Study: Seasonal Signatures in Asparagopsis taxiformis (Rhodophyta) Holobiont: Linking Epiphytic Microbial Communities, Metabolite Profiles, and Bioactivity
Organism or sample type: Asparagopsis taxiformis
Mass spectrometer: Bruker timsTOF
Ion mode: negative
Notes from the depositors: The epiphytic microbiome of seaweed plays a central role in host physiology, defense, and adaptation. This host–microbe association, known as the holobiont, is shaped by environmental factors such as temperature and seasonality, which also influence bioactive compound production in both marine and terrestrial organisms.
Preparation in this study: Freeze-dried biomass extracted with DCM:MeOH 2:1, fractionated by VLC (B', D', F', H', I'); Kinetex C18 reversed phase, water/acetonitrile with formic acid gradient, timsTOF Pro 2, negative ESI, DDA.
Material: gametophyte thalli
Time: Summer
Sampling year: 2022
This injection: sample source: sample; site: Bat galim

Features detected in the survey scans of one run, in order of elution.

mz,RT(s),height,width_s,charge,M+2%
556.3026,684,2.8e3,10,-,-
666.3030,684,2.1e3,10,-,-
703.3017,684,1.8e3,8,-,-
708.2543,684,1.5e3,5,-,-
510.4165,685,3.3e3,7,-,-
332.2969,685,1.8e3,7,-,-
456.2708,685,1.2e3,7,-,-
305.0039,686,1.4e3,8,-,-
527.4475,688,1.7e3,45,-,-
505.3899,688,1.4e3,5,-,-
720.2968,690,2.7e3,8,-,-
497.3411,690,2.0e3,6,-,-
614.5008,690,1.8e3,4,-,-
650.4779,691,2.4e3,6,-,-
466.3908,691,1.6e3,5,-,-
328.2863,691,1.3e3,5,-,-
507.4058,694,3.2e3,9,-,-
374.8606,697,1.9e3,12,-,-
234.9211,698,2.0e3,16,-,-
287.2234,698,1.6e3,17,-,-
176.9497,699,3.0e3,20,-,-
174.9540,699,1.9e3,14,-,-
240.9087,700,4.1e3,13,-,-
378.8528,700,3.4e3,10,-,-
382.8397,700,2.3e3,13,-,-
200.8928,701,3.2e3,13,-,-
320.8816,701,2.6e3,9,-,-
158.9390,701,2.5e3,16,-,-
239.9120,701,2.4e3,13,-,-
298.8793,701,2.3e3,10,-,-
156.9435,701,1.7e3,13,-,-
380.8487,701,1.6e3,7,-,-
300.8747,701,1.4e3,6,-,-
180.9411,702,3.0e3,12,-,-
314.8942,702,1.9e3,15,-,-
135.8950,702,1.7e3,13,-,-
184.8643,702,1.2e3,7,-,-
384.8357,704,2.2e3,15,-,-
277.8751,704,2.1e3,9,-,-
278.8723,704,2.0e3,9,-,-
100.9681,705,2.4e3,14,-,-
196.9031,705,2.2e3,66,-,-
134.9732,706,2.2e3,61,-,-
156.9555,706,1.6e3,12,-,-
611.4086,708,1.3e3,6,-,-
198.8970,709,2.5e3,25,-,-
180.9265,710,2.4e3,22,-,-
119.9471,710,2.0e3,17,-,-
274.8797,710,1.4e3,6,-,-
118.9269,712,2.0e3,44,-,-
804.4998,712,1.1e3,12,-,-
116.9725,714,2.1e3,19,-,-
286.8910,716,4.1e3,21,-,-
188.9057,716,2.1e3,47,-,-
354.8573,716,2.0e3,30,-,-
458.8280,718,2.7e3,50,-,-
288.8888,718,1.7e3,18,-,-
138.9108,718,1.3e3,8,-,-
392.8562,719,3.8e3,21,-,-
498.8194,719,1.9e3,15,-,-
226.8306,722,2.7e3,42,-,-
840.6997,723,2.0e3,27,-,-
240.8710,723,1.7e3,10,-,-
178.9030,723,1.4e3,14,-,-
244.9063,724,3.3e3,48,-,-
562.8012,726,2.8e3,39,-,-
176.8954,726,2.1e3,59,-,-
668.7672,726,1.7e3,18,-,-
746.7465,726,1.7e3,19,-,-
758.7540,726,1.5e3,24,-,-
114.9343,727,3.7e3,58,-,-
310.9356,727,2.8e3,43,-,-
652.7899,727,2.3e3,26,-,-
428.8375,727,1.6e3,19,-,-
425.8494,727,1.6e3,32,-,-
534.8187,727,1.6e3,25,-,-
192.9117,727,1.4e3,12,-,-
162.8938,727,1.1e3,7,-,-
685.7773,728,3.1e3,22,-,-
930.6905,728,2.5e3,25,-,-
246.9432,728,2.1e3,45,-,-
145.9704,728,1.8e3,14,-,-
160.9496,728,1.7e3,28,-,-
587.7998,729,2.4e3,25,-,-
679.7723,729,1.5e3,14,-,-
362.8898,729,1.5e3,7,-,-
596.7865,729,1.5e3,16,-,-
735.7533,729,1.1e3,8,-,-
640.7827,730,3.3e3,26,-,-
662.7694,730,1.6e3,24,-,-
456.8053,730,1.3e3,17,-,-
593.8094,730,1.3e3,5,-,-
348.3892,730,1.2e3,13,-,-
140.9784,731,3.8e3,46,-,-
376.9072,731,3.6e3,38,-,-
559.8160,731,3.6e3,26,-,-
628.7715,731,2.6e3,32,-,-
673.7679,731,2.3e3,25,-,-
428.8564,731,2.0e3,27,-,-
693.7648,731,1.8e3,19,-,-
381.8742,731,1.7e3,31,-,-
646.7866,731,1.7e3,24,-,-
284.8677,731,1.7e3,32,-,-
375.8706,732,3.6e3,29,-,-
195.9062,732,3.3e3,57,-,-
434.8547,732,3.1e3,50,-,-
540.8207,732,2.3e3,45,-,-
771.7443,732,2.1e3,15,-,-
351.8913,732,1.6e3,14,-,-
335.9001,732,1.5e3,17,-,-
417.8615,733,3.6e3,33,-,-
620.7857,733,3.0e3,25,-,-
416.9000,733,2.6e3,36,-,-
738.7592,733,2.0e3,20,-,-
726.7498,733,1.9e3,17,-,-
138.9106,733,1.6e3,21,-,-
576.8057,733,1.4e3,16,-,-
526.8301,733,1.4e3,11,-,-
648.7696,733,1.3e3,15,-,-
668.7749,733,1.3e3,12,-,-
580.8134,734,2.1e3,41,-,-
142.9965,734,2.0e3,44,-,-
184.9682,734,1.8e3,27,-,-
401.3713,734,1.7e3,9,-,-
690.7618,734,1.5e3,16,-,-
732.7537,734,1.4e3,15,-,-
682.7710,734,1.3e3,10,-,-
768.7365,734,1.3e3,12,-,-
355.8742,735,2.5e3,28,-,-
608.7929,735,1.7e3,14,-,-
328.8898,735,1.6e3,25,-,-
588.7961,735,1.4e3,20,-,-
272.8838,736,3.0e3,53,-,-
482.8720,736,1.9e3,31,-,-
474.8486,736,1.8e3,41,-,-
734.7367,736,1.7e3,20,-,-
629.7898,736,1.6e3,18,-,-
244.8754,737,2.8e3,47,-,-
522.8072,737,2.5e3,35,-,-
328.8858,737,1.6e3,12,-,-
555.8097,738,1.5e3,16,-,-
402.8711,738,1.5e3,16,-,-
384.8771,739,3.8e3,33,-,-
376.8671,739,1.8e3,12,-,-
348.8889,739,1.5e3,31,-,-
638.7719,739,1.2e3,14,-,-
166.9576,740,2.1e3,55,-,-
641.7795,740,2.0e3,23,-,-
556.8006,740,1.8e3,40,-,-
178.9633,740,1.6e3,30,-,-
331.8948,740,1.6e3,19,-,-
429.8484,740,1.4e3,12,-,-
270.9429,741,2.6e3,54,-,-
476.8377,741,1.9e3,31,-,-
470.8412,741,1.8e3,30,-,-
385.8709,741,1.2e3,13,-,-
396.8619,742,2.0e3,29,-,-
373.8859,742,2.0e3,33,-,-
670.7580,742,1.8e3,30,-,-
446.8400,742,1.8e3,20,-,-
436.8436,743,2.6e3,46,-,-
204.9711,743,1.9e3,60,-,-
368.8853,743,1.8e3,42,-,-
564.7926,743,1.8e3,49,-,-
482.8307,743,1.4e3,5,-,-
450.8394,743,1.4e3,17,-,-
449.8447,743,1.3e3,21,-,-
534.8193,743,1.2e3,8,-,-
426.8417,744,1.5e3,20,-,-
404.8514,744,1.2e3,17,-,-
344.8786,745,1.6e3,28,-,-
500.8160,746,1.5e3,27,-,-
496.8229,746,1.3e3,9,-,-
364.8762,747,1.9e3,51,-,-
452.8191,747,1.3e3,7,-,-
397.8604,749,1.5e3,27,-,-
370.8730,755,2.9e3,47,-,-
224.9163,755,2.8e3,79,-,-
158.9441,755,1.7e3,47,-,-
304.9014,756,1.8e3,29,-,-
264.9087,757,3.3e3,64,-,-
386.8449,757,1.2e3,10,-,-
330.8805,759,2.1e3,49,-,-
198.9367,759,1.3e3,25,-,-
154.9473,763,1.4e3,15,-,-
260.8928,767,2.1e3,47,-,-
500.8137,770,1.4e3,10,-,-
300.8849,771,1.1e3,8,-,-
154.9476,774,1.2e3,8,-,-
172.9581,777,1.1e3,7,-,-
176.9362,779,2.1e3,41,-,-
220.9001,782,1.4e3,6,-,-
217.0034,793,3.6e3,48,-,-
172.9579,794,1.2e3,8,-,-
201.0256,800,1.5e3,15,-,-
452.8124,805,1.4e3,19,-,-
346.8478,810,1.7e3,44,-,-
417.8582,811,1.5e3,15,-,-
364.8742,812,2.0e3,22,-,-
397.8604,812,1.4e3,12,-,-
344.8785,814,1.6e3,34,-,-
288.8879,815,3.4e3,37,-,-
291.8966,815,2.0e3,26,-,-
311.8925,815,1.9e3,25,-,-
204.9709,815,1.8e3,59,-,-
376.9074,817,1.8e3,46,-,-
306.8979,817,1.7e3,38,-,-
436.8431,817,1.6e3,12,-,-
367.8834,817,1.6e3,6,-,-
458.8287,817,1.3e3,6,-,-
546.8250,817,1.2e3,7,-,-
500.8158,818,2.2e3,46,-,-
270.9430,818,2.1e3,58,-,-
246.9432,818,1.5e3,28,-,-
416.8999,818,1.4e3,19,-,-
450.8397,818,1.3e3,10,-,-
299.0452,822,3.1e3,13,-,-
407.0172,822,2.2e3,8,-,-
301.0527,823,4.0e3,9,-,-
343.0639,823,1.7e3,5,-,-
341.0448,823,1.4e3,6,-,-
512.9811,824,2.0e3,5,-,-
118.9519,825,1.6e3,46,-,-
612.7976,828,1.7e3,26,-,-
350.8706,829,3.7e3,42,-,-
506.8327,829,2.8e3,31,-,-
456.8351,829,2.1e3,35,-,-
546.8259,830,1.4e3,7,-,-
310.8784,831,3.7e3,39,-,-
416.8424,831,2.9e3,39,-,-
156.9434,831,2.3e3,56,-,-
166.9575,831,2.1e3,47,-,-
262.9081,831,1.7e3,37,-,-
364.8752,831,1.6e3,5,-,-
450.8251,831,1.2e3,7,-,-
244.9063,832,3.4e3,39,-,-
116.9507,832,1.4e3,20,-,-
434.8464,833,2.6e3,45,-,-
209.1551,834,2.6e3,4,-,-
310.9354,834,1.7e3,44,-,-
244.8751,836,2.6e3,35,-,-
265.1481,837,3.3e3,5,-,-
392.8555,838,1.5e3,24,-,-
206.1550,839,2.6e3,5,-,-
311.1691,840,3.9e3,5,-,-
138.9106,840,2.5e3,43,-,-
171.1393,840,2.2e3,4,-,-
284.8680,840,1.3e3,15,-,-
305.2163,842,3.8e3,6,-,-
325.1851,844,3.6e3,6,-,-
178.9031,844,1.7e3,39,-,-
339.2007,850,2.4e3,6,-,-
274.1818,850,1.9e3,4,-,-
473.2833,853,3.0e3,5,-,-
327.1798,854,1.3e3,24,-,-
366.1661,856,2.4e3,31,-,-
577.4844,858,1.6e3,17,-,-
199.1705,859,3.3e3,6,-,-
533.3524,860,2.7e3,29,-,-
443.1420,861,1.9e3,31,-,-
530.4662,862,1.8e3,24,-,-
261.0599,862,1.7e3,43,-,-
419.1520,862,1.6e3,17,-,-
519.3919,863,2.6e3,25,-,-
534.4095,863,2.0e3,24,-,-
429.2478,864,3.4e3,42,-,-
635.4527,864,1.7e3,32,-,-
118.9269,865,1.4e3,7,-,-
679.5491,865,1.4e3,19,-,-
225.1863,866,3.0e3,6,-,-
172.9582,866,2.6e3,37,-,-
100.9337,866,1.8e3,23,-,-
343.2681,866,1.5e3,17,-,-
474.3880,867,3.7e3,31,-,-
409.2656,867,2.7e3,36,-,-
467.2314,867,2.5e3,34,-,-
453.2708,867,2.3e3,30,-,-
307.1963,867,1.6e3,25,-,-
367.1644,867,1.4e3,19,-,-
154.9476,869,2.6e3,41,-,-
213.1866,869,1.7e3,9,-,-
465.2239,869,1.6e3,21,-,-
449.2947,869,1.6e3,22,-,-
489.2688,869,1.5e3,29,-,-
116.9622,869,1.3e3,31,-,-
520.3932,869,1.3e3,5,-,-
475.3856,869,1.2e3,19,-,-
445.2402,870,4.1e3,27,-,-
375.2937,870,2.2e3,32,-,-
701.5949,870,1.8e3,23,-,-
617.4830,870,1.7e3,20,-,-
534.3547,871,1.6e3,17,-,-
700.3254,872,1.5e3,21,-,-
511.3602,873,2.6e3,25,-,-
677.5498,873,2.5e3,27,1,-
840.4774,873,2.0e3,28,-,-
446.2425,873,1.3e3,13,-,-
510.3648,874,2.2e3,29,-,-
690.2837,874,1.9e3,25,-,-
641.5740,875,1.9e3,31,-,-
156.9550,877,1.8e3,54,-,-
144.9649,877,1.6e3,17,-,-
299.0451,877,1.4e3,8,-,-
240.0788,877,1.4e3,20,-,-
239.2023,879,3.0e3,5,-,-
134.8948,881,2.3e3,54,-,-
221.0673,881,1.4e3,43,-,-
469.2393,883,1.8e3,41,-,-
119.9472,885,1.6e3,7,-,-
804.5007,887,1.5e3,34,-,-
354.8609,892,1.4e3,8,-,-
